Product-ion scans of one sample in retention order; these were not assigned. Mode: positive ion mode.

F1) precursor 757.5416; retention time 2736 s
  128.1071[37]
  155.0105[192]
  184.0732[999]
  185.0767[237]
  186.0777[128]
  262.2529[33]
  263.2556[30]
  265.2527[51]
  339.2894[304]
  699.2103[115]

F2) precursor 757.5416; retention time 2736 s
  184.0279[506]
  265.2760[45]
  281.0978[84]
  307.2364[39]
  339.3110[999]
  348.1472[31]
  419.4072[49]
  503.2211[184]
  617.5828[51]
  646.2628[31]
  665.5287[102]
  667.3865[36]
  683.6083[231]
  699.1129[69]
  700.1958[105]
  724.5317[43]
  726.8667[37]
  739.5780[716]
  740.6067[108]
  748.2986[32]

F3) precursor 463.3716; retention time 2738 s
  125.0989[140]
  142.1135[343]
  182.9396[666]
  209.1246[118]
  259.2210[186]
  290.1476[484]
  291.2838[196]
  333.2561[526]
  334.1142[999]
  357.8013[110]
  391.4475[233]
  394.3727[286]
  398.3640[272]
  400.2640[648]
  401.0048[111]
  403.3654[389]
  404.3967[471]
  405.3846[457]
  418.0569[233]
  445.0773[595]

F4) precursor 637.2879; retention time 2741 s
  158.9697[40]
  197.1045[44]
  215.0211[49]
  223.0401[48]
  255.1406[44]
  257.9950[52]
  280.1398[45]
  313.2168[43]
  314.1902[58]
  345.3467[35]
  369.0836[105]
  370.2206[118]
  393.8882[30]
  449.0654[929]
  450.1848[999]
  469.1169[42]
  525.2083[45]
  526.2347[69]
  581.2187[467]
  582.3218[220]
  619.6422[62]

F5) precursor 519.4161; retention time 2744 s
  123.0822[55]
  211.9709[94]
  247.1713[140]
  251.2730[214]
  262.2965[570]
  263.1992[250]
  265.1114[108]
  267.1558[53]
  269.1465[99]
  365.4332[72]
  367.1220[66]
  392.2450[41]
  412.2293[94]
  445.2101[134]
  459.7871[50]
  461.4768[45]
  483.7264[185]
  484.5325[140]
  489.7137[255]
  491.2857[96]
  501.5172[999]
  502.3725[194]
  503.1514[287]
  504.3148[89]
  510.9684[324]

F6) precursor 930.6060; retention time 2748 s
  287.0152[636]
  342.0810[163]
  469.4422[901]
  470.3455[560]
  483.3688[762]
  484.3960[999]
  485.1145[73]
  542.2734[136]
  544.4343[87]
  591.2494[139]
  625.5771[122]
  638.4041[100]
  648.3860[254]
  667.3488[134]
  670.6217[169]
  673.6020[119]
  688.3900[137]
  747.8047[155]
  769.5275[148]
  828.7289[71]
  841.6385[70]
  867.7898[95]
  869.7041[72]
  872.4868[114]
  887.5948[96]
  912.3629[364]
  913.5452[772]
  930.6113[327]

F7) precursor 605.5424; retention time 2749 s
  135.1318[131]
  136.1295[129]
  148.0672[42]
  149.0451[76]
  151.1871[95]
  163.1672[62]
  166.0703[119]
  177.1071[59]
  179.0848[63]
  209.1166[59]
  210.1544[43]
  247.2506[151]
  248.2442[58]
  249.3123[152]
  251.2673[72]
  265.2108[999]
  266.1964[982]
  267.2821[419]
  303.3104[47]
  321.3000[287]
  322.2146[267]
  461.4660[43]
  529.6001[47]
  530.6939[44]
  531.6674[367]
  549.5988[127]
  587.7355[163]
  600.0754[57]

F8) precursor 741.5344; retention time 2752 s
  155.0031[120]
  191.1745[46]
  211.0479[213]
  212.0092[43]
  247.2406[136]
  248.2668[97]
  265.2770[446]
  266.2615[385]
  267.2372[44]
  285.2814[114]
  286.2924[109]
  303.3035[273]
  304.3016[287]
  321.3235[118]
  322.3094[126]
  401.3085[171]
  402.3154[204]
  419.3455[177]
  420.3340[192]
  457.3440[134]
  458.3614[204]
  475.3913[133]
  476.3738[207]
  530.5721[84]
  603.6504[98]
  604.6641[999]
  605.6323[290]
  684.6448[63]

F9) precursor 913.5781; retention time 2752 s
  104.1083[43]
  115.0527[41]
  143.9625[32]
  148.9258[45]
  184.0730[999]
  275.0042[39]
  293.2297[55]
  297.2558[56]
  299.9366[44]
  315.2696[127]
  339.2887[135]
  341.3074[62]
  341.3372[43]
  342.3077[85]
  360.8345[44]
  371.2951[129]
  381.8954[47]
  501.0988[41]
  556.7017[50]
  596.6722[43]
  642.0806[37]
  653.5485[374]
  844.3447[42]
  913.5841[107]

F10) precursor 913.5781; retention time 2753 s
  371.3300[51]
  651.5956[80]
  652.7052[123]
  653.5936[999]
  658.4653[35]
  895.5658[91]

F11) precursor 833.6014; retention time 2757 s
  202.9500[150]
  355.1069[207]
  356.0867[244]
  382.3326[181]
  405.9150[69]
  430.4264[137]
  450.0592[134]
  450.7705[91]
  465.1547[240]
  477.2915[90]
  483.4448[173]
  517.1475[66]
  532.4586[324]
  535.3755[57]
  562.3764[203]
  577.5242[123]
  648.6240[149]
  694.8088[258]
  703.6366[134]
  717.2972[64]
  735.5452[221]
  757.8619[183]
  759.4860[233]
  774.5657[547]
  783.4847[156]
  789.6200[142]
  797.9794[157]
  815.6426[999]

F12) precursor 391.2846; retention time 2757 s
  113.0727[517]
  145.1125[426]
  195.1279[736]
  265.3293[449]
  266.0271[402]
  303.3375[961]
  335.0363[251]
  345.3190[437]
  349.2271[999]
  363.3021[441]
  373.3978[358]
  374.3424[719]
  375.1933[511]

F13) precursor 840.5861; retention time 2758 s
  184.2093[170]
  237.0351[40]
  258.0515[198]
  306.8876[30]
  324.3665[87]
  503.4335[33]
  531.2974[43]
  550.5581[32]
  577.3398[77]
  583.9023[93]
  584.5411[166]
  601.6024[39]
  658.6089[87]
  739.5961[53]
  740.8114[226]
  767.6604[138]
  770.7706[39]
  774.1948[65]
  781.8232[105]
  782.6072[96]
  783.4509[44]
  823.6924[999]

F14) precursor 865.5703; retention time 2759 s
  262.0925[36]
  293.1274[43]
  328.1915[106]
  439.3028[48]
  444.3182[55]
  574.3498[85]
  583.9791[46]
  603.5444[47]
  605.5571[158]
  615.5059[77]
  653.3621[36]
  687.0331[99]
  764.3529[42]
  767.6580[41]
  788.6086[114]
  806.4846[83]
  822.4988[72]
  833.4877[36]
  842.7482[70]
  847.6489[999]

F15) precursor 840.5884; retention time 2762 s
  184.0379[156]
  258.0383[496]
  280.2048[91]
  324.2177[82]
  348.0338[65]
  472.3675[92]
  483.3956[66]
  501.1255[277]
  545.4771[84]
  554.4359[168]
  574.3679[131]
  576.7064[122]
  583.7126[435]
  643.7891[37]
  739.5507[730]
  754.5629[145]
  764.7017[67]
  781.7621[34]
  782.5795[155]
  784.6168[122]
  797.1864[130]
  798.5868[133]
  808.8363[233]
  822.3959[999]

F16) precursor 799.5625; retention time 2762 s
  142.1213[30]
  184.0730[999]
  185.0764[121]
  193.0366[39]
  219.1749[40]
  247.9401[30]
  339.2915[37]
  340.2919[126]
  341.2981[63]
  441.2378[56]
  442.2443[70]
  443.2419[79]
  459.2493[168]
  460.2517[283]
  461.2539[176]
  536.9409[31]
  537.1850[30]
  545.0246[31]
  603.5161[33]
  781.8735[31]

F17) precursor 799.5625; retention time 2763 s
  215.7465[67]
  307.1208[105]
  316.9237[68]
  363.2688[210]
  442.4478[125]
  443.2826[329]
  460.3097[977]
  461.2945[591]
  525.3297[633]
  535.3169[433]
  539.5069[286]
  581.4637[238]
  589.5229[161]
  614.4722[558]
  627.5717[55]
  642.2958[261]
  683.3942[355]
  724.5546[136]
  725.5958[517]
  735.7445[157]
  740.7943[234]
  743.3795[508]
  754.1431[195]
  779.8359[123]
  781.6412[999]
  782.6685[469]

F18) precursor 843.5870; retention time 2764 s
  237.9787[164]
  266.9496[71]
  379.9070[111]
  407.0274[121]
  459.2928[75]
  485.2660[132]
  491.4848[58]
  506.0652[151]
  513.0660[65]
  520.3306[47]
  583.7188[199]
  587.5643[474]
  625.3140[75]
  665.3521[152]
  702.7988[189]
  719.5757[190]
  784.6315[497]
  807.6119[110]
  817.3223[100]
  818.7299[273]
  825.6414[999]

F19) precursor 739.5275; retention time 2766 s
  154.9461[139]
  191.0690[57]
  205.1987[56]
  211.0002[191]
  247.1753[208]
  265.1902[596]
  266.1701[33]
  275.3279[37]
  285.2421[190]
  303.2429[381]
  321.2466[192]
  323.3175[40]
  339.2859[41]
  401.2413[264]
  419.2558[264]
  457.2665[251]
  475.2972[344]
  529.5776[74]
  603.5811[999]
  604.5926[156]
  683.5844[48]

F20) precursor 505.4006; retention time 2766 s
  135.1022[96]
  162.0278[38]
  253.2665[253]
  267.2089[195]
  273.2284[105]
  283.0559[76]
  347.4053[40]
  353.2643[62]
  404.3431[41]
  409.2982[97]
  419.4784[133]
  429.2664[205]
  447.0675[89]
  459.4855[179]
  460.4431[185]
  462.3750[96]
  469.4505[243]
  478.5188[208]
  487.5153[999]
  488.5282[269]

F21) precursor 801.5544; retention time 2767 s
  184.0200[999]
  184.8552[97]
  223.2006[38]
  244.1079[129]
  256.2817[47]
  336.3929[38]
  442.2447[54]
  444.1885[34]
  470.1312[128]
  483.4785[92]
  493.3024[103]
  519.2938[46]
  525.5763[83]
  584.1360[110]
  587.6307[49]
  605.4764[63]
  607.6658[64]
  660.8661[56]
  664.3871[159]
  689.1832[96]
  703.6191[289]
  742.4900[117]
  743.4042[225]
  745.5159[91]
  755.5966[95]
  783.5375[557]
  784.6945[82]

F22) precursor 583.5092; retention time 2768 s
  135.1115[52]
  161.1448[41]
  171.2145[64]
  201.1519[76]
  203.2195[142]
  215.2090[71]
  244.0537[45]
  261.2731[70]
  267.2980[42]
  269.2350[226]
  279.2774[999]
  285.2697[284]
  287.2836[88]
  298.1112[45]
  319.3770[45]
  331.2013[44]
  395.4082[43]
  425.3699[150]
  427.4472[43]
  429.1656[74]
  437.3393[51]
  439.4850[60]
  491.5363[364]
  509.4785[440]
  525.4460[71]
  547.5779[39]
  565.5314[622]
  566.5404[89]

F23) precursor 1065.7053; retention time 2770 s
  448.8380[299]
  511.6054[332]
  512.9185[101]
  522.4764[254]
  665.9324[110]
  680.5454[249]
  697.4801[258]
  769.4984[233]
  782.6157[707]
  836.8745[150]
  882.7341[173]
  894.1627[167]
  903.6962[999]
  929.7218[170]
  950.6262[206]
  952.4382[297]
  1029.7765[949]

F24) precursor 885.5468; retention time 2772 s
  282.9745[999]
  529.3257[34]
  603.5480[426]
  621.3843[47]
  625.5876[618]
  643.6297[70]
  867.4292[53]

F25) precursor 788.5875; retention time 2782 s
  183.9936[999]
  203.1407[83]
  222.7873[60]
  284.1921[43]
  321.3272[65]
  356.8028[44]
  403.3701[65]
  409.4698[43]
  457.2165[75]
  494.4878[35]
  505.1962[140]
  522.3625[92]
  529.5028[137]
  570.7306[45]
  575.2330[132]
  582.4938[190]
  603.4789[250]
  626.7377[155]
  701.4808[104]
  727.4886[211]
  746.0847[153]
  760.4146[217]
  766.0763[175]
  770.6425[175]
  781.3790[214]

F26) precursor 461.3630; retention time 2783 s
  99.0355[172]
  141.0377[578]
  148.9592[53]
  155.0813[593]
  289.0822[999]
  303.0612[922]
  307.1201[269]
  321.1540[200]

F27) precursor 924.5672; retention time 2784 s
  283.0903[134]
  298.0614[64]
  324.3370[70]
  350.0280[69]
  358.4211[62]
  383.4120[65]
  525.2579[184]
  535.1785[69]
  566.4194[70]
  586.3011[63]
  628.7722[82]
  642.5421[98]
  663.6293[145]
  664.5914[999]
  694.5508[82]
  724.5386[65]
  739.8413[71]
  744.2673[220]
  750.5587[101]
  762.3950[73]
  763.5303[74]
  773.8584[113]
  779.7059[87]
  833.5441[69]
  867.5613[68]
  884.1398[63]
  906.6790[494]
  907.2917[220]

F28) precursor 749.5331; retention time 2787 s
  184.0521[999]
  185.1483[96]
  185.9655[47]
  284.2758[50]
  310.3431[75]
  313.2796[70]
  364.3513[96]
  389.1885[98]
  390.3774[223]
  443.2865[47]
  465.8146[134]
  471.0667[50]
  473.3173[55]
  477.4395[47]
  493.3776[66]
  494.5041[91]
  497.2764[75]
  564.4988[207]
  577.6128[698]
  604.6957[48]
  651.4236[440]
  652.3292[71]
  689.3782[56]
  691.4948[200]
  692.3223[115]
  731.6932[284]
  732.6173[159]
  741.1896[118]

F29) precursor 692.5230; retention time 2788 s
  184.0176[999]
  185.0717[121]
  540.5920[34]
  569.4922[66]
  635.4388[39]
  674.5650[58]

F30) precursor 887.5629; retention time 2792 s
  184.0730[877]
  185.0765[120]
  269.2282[38]
  276.2090[32]
  283.0186[999]
  284.0218[267]
  285.0233[213]
  287.2363[82]
  341.3051[156]
  343.2629[65]
  603.5316[53]
  604.5407[67]
  605.5399[217]
  627.5327[71]

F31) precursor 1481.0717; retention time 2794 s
  391.1492[59]
  664.4318[203]
  673.5985[295]
  693.3417[123]
  720.5837[103]
  721.8157[82]
  732.6661[358]
  734.8265[121]
  748.1067[90]
  750.7773[590]
  751.6520[245]
  774.7662[101]
  780.5720[289]
  821.0516[49]
  834.4952[120]
  978.2819[116]
  1025.4723[386]
  1083.0956[256]
  1138.7692[136]
  1177.8392[72]
  1417.2412[999]
  1422.2418[323]
  1446.3783[358]
  1448.3615[81]
  1463.6982[68]
  1464.4310[317]

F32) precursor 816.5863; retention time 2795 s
  184.1293[344]
  258.1931[185]
  421.3646[155]
  542.5262[329]
  597.5229[999]
  799.6061[594]

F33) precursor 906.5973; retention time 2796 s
  184.0122[87]
  286.9787[215]
  341.0575[255]
  355.2079[213]
  381.3177[110]
  429.0860[514]
  577.7957[165]
  584.3748[106]
  606.5729[132]
  627.6663[140]
  629.6389[298]
  645.6039[136]
  646.6716[417]
  648.3734[125]
  736.8003[89]
  748.6350[86]
  763.3380[90]
  792.0432[107]
  824.8833[296]
  825.7316[183]
  831.3855[105]
  846.5841[159]
  848.0247[267]
  849.0974[166]
  850.5734[162]
  864.8356[86]
  888.6777[999]
  889.7292[939]

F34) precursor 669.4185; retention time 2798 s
  283.2215[473]
  300.1796[131]
  311.2824[907]
  329.2636[259]
  339.4088[163]
  345.3564[108]
  367.3251[191]
  376.3448[127]
  384.3168[113]
  402.1924[197]
  448.3231[181]
  449.5300[229]
  455.2105[114]
  459.5225[91]
  481.5007[458]
  482.4821[307]
  488.1318[134]
  512.5759[134]
  557.2620[133]
  586.7562[116]
  609.5107[168]
  611.3357[685]
  613.3712[999]
  614.4005[158]
  625.6186[119]
  634.8676[191]
  648.4081[109]
  651.5101[676]

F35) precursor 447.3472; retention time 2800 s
  85.0811[102]
  99.0979[89]
  141.0568[564]
  149.0464[70]
  289.1296[999]
  307.1153[259]
  429.4359[83]

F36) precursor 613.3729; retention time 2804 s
  444.1809[39]
  445.1837[47]
  499.2406[52]
  500.2428[466]
  501.2456[999]
  556.3059[137]
  557.3080[611]
  613.3713[109]

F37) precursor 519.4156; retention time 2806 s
  264.3015[294]
  275.1654[629]
  281.0738[298]
  284.0985[371]
  331.0347[564]
  365.3419[999]
  501.5066[411]
  504.1253[878]

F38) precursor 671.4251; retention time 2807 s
  265.0549[114]
  283.1099[174]
  303.0859[193]
  311.3125[59]
  316.2776[238]
  321.3573[104]
  349.1229[462]
  381.1215[126]
  383.1003[89]
  385.4641[58]
  388.4173[93]
  397.3682[141]
  407.4302[248]
  413.1656[144]
  415.4141[100]
  457.0315[132]
  497.2935[85]
  509.1221[70]
  536.2256[184]
  550.4814[470]
  572.3556[122]
  595.4431[255]
  612.2108[658]
  613.3916[402]
  627.4614[159]
  635.6758[119]
  653.3480[827]
  654.2391[999]

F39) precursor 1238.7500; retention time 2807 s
  336.8955[79]
  560.2516[111]
  583.1619[186]
  650.6183[213]
  670.8541[75]
  677.7687[214]
  849.6294[305]
  864.2806[123]
  968.4709[231]
  1098.7139[162]
  1120.7787[156]
  1195.9132[208]
  1211.0046[48]
  1213.4111[175]
  1220.9741[999]
  1225.2417[128]

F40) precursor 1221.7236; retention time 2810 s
  499.2290[403]
  555.3638[269]
  556.6042[467]
  611.4453[999]
  612.5602[733]
  616.8918[96]
  680.3044[107]
  909.9078[189]
  941.7512[61]
  966.8846[262]
  1011.8641[62]
  1028.6990[171]
  1078.4961[422]
  1079.1700[43]
  1091.8246[116]
  1132.6720[197]
  1146.9550[107]
  1164.8289[378]
  1178.8987[47]
  1203.8356[78]

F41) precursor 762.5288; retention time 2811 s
  184.0111[271]
  577.5601[999]
  621.6096[187]
  744.5763[50]

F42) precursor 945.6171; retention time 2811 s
  301.1365[132]
  319.1507[851]
  327.1590[125]
  341.2308[265]
  361.1653[145]
  480.2538[164]
  491.4166[119]
  558.5353[125]
  583.1899[146]
  585.3287[336]
  605.4259[259]
  627.5844[999]
  628.6088[120]
  641.2965[670]
  689.7065[254]
  703.5714[373]
  792.4331[276]
  806.6713[137]
  851.3760[117]
  853.8130[150]
  884.9000[143]
  886.8508[175]
  887.6595[145]
  901.2802[143]
  927.0032[647]
  927.7810[757]
  928.5341[225]
  936.6519[282]

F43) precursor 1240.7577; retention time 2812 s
  273.0027[67]
  584.8497[51]
  689.7406[138]
  690.5354[195]
  785.3132[38]
  800.7975[255]
  804.5291[171]
  897.7874[146]
  949.3864[999]
  1049.6974[302]
  1050.7473[232]
  1074.8593[310]
  1180.6208[147]
  1181.7281[200]
  1197.6593[246]
  1222.9685[608]
  1228.8257[91]

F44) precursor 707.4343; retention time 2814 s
  97.0760[112]
  184.0729[999]
  185.0765[268]
  186.0773[165]

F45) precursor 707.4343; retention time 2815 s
  184.0054[999]
  185.0292[429]
  186.0352[279]
  187.1783[99]
  323.2554[78]
  462.5521[34]
  469.2730[33]
  527.1976[65]
  545.7075[34]
  610.6072[42]
  647.3752[41]
  649.4813[93]
  663.6390[76]
  676.2625[32]
  684.4869[97]
  689.4868[31]
  690.5936[120]
  692.4718[60]

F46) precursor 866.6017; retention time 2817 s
  184.0586[122]
  186.0611[60]
  258.0165[992]
  307.3011[98]
  324.2149[86]
  350.3307[93]
  361.3187[84]
  474.2255[78]
  496.3307[63]
  502.1552[67]
  512.2057[72]
  522.6398[54]
  540.5141[73]
  542.5897[172]
  587.5154[81]
  596.5332[59]
  603.4631[89]
  604.5923[59]
  609.5826[999]
  610.7717[76]
  683.4316[151]
  765.6228[413]
  791.8651[70]
  808.5657[77]
  824.5046[59]
  834.5410[80]
  838.7183[63]
  848.6193[578]

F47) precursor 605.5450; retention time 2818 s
  135.1182[119]
  136.0926[84]
  137.0567[125]
  149.1508[96]
  150.1449[97]
  151.1227[67]
  161.1444[98]
  163.1761[150]
  165.1446[136]
  246.2321[70]
  247.2010[219]
  248.2531[85]
  263.2139[267]
  264.2384[281]
  265.1914[999]
  266.3105[312]
  267.2063[475]
  268.3024[139]
  319.1905[213]
  320.2829[419]
  321.3016[455]
  322.4010[157]
  341.3065[144]
  343.3304[67]
  530.6459[180]
  531.5339[448]
  548.6385[68]
  549.6050[113]

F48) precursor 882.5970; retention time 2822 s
  184.0293[406]
  332.3925[57]
  489.8026[128]
  492.3994[286]
  578.1328[337]
  592.5131[151]
  637.7873[206]
  662.4650[146]
  720.6825[341]
  752.7632[328]
  846.6897[264]
  864.6387[999]
  865.9421[101]

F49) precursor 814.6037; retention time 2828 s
  184.0813[999]
  220.1851[199]
  249.1796[157]
  386.4408[138]
  424.4418[46]
  474.3802[317]
  529.0991[138]
  577.9481[201]
  597.4180[217]
  630.4318[161]
  674.5154[140]
  716.5400[783]
  729.6282[263]
  764.9659[52]
  784.6171[235]
  796.5187[598]

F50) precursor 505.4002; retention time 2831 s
  184.1180[159]
  197.0974[180]
  207.2166[61]
  236.8548[44]
  245.1962[67]
  267.3118[107]
  281.0876[86]
  299.2562[210]
  308.9408[133]
  358.7457[47]
  401.1883[121]
  405.2873[221]
  411.3226[76]
  415.9873[81]
  417.4241[197]
  432.3573[122]
  445.3148[59]
  447.3989[125]
  450.5272[65]
  463.2558[135]
  464.4882[128]
  470.3979[93]
  474.5072[122]
  487.4343[701]
  488.3650[999]
  489.1472[339]
  496.4591[124]

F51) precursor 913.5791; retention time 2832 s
  90.8948[46]
  145.1003[59]
  162.0303[53]
  184.0731[999]
  192.7735[39]
  199.1482[53]
  202.0845[51]
  215.1747[52]
  228.7568[50]
  245.0722[42]
  279.8622[52]
  283.0190[523]
  284.0229[131]
  285.0214[104]
  295.2423[135]
  313.2519[368]
  341.3056[429]
  359.3124[47]
  369.2787[850]
  387.2903[80]
  506.6776[40]
  631.5517[88]
  653.5490[519]
  674.7228[42]
  737.8391[48]
  753.7552[46]
  913.5723[80]

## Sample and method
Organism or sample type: Homo sapiens
Instrument: LTQ Orbitrap Velos
Strain: Calu-3
Time: 36 h
Material: cultured lung cells, lipid extract
Method: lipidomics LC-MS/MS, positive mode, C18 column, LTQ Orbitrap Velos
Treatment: mock infection
Extract: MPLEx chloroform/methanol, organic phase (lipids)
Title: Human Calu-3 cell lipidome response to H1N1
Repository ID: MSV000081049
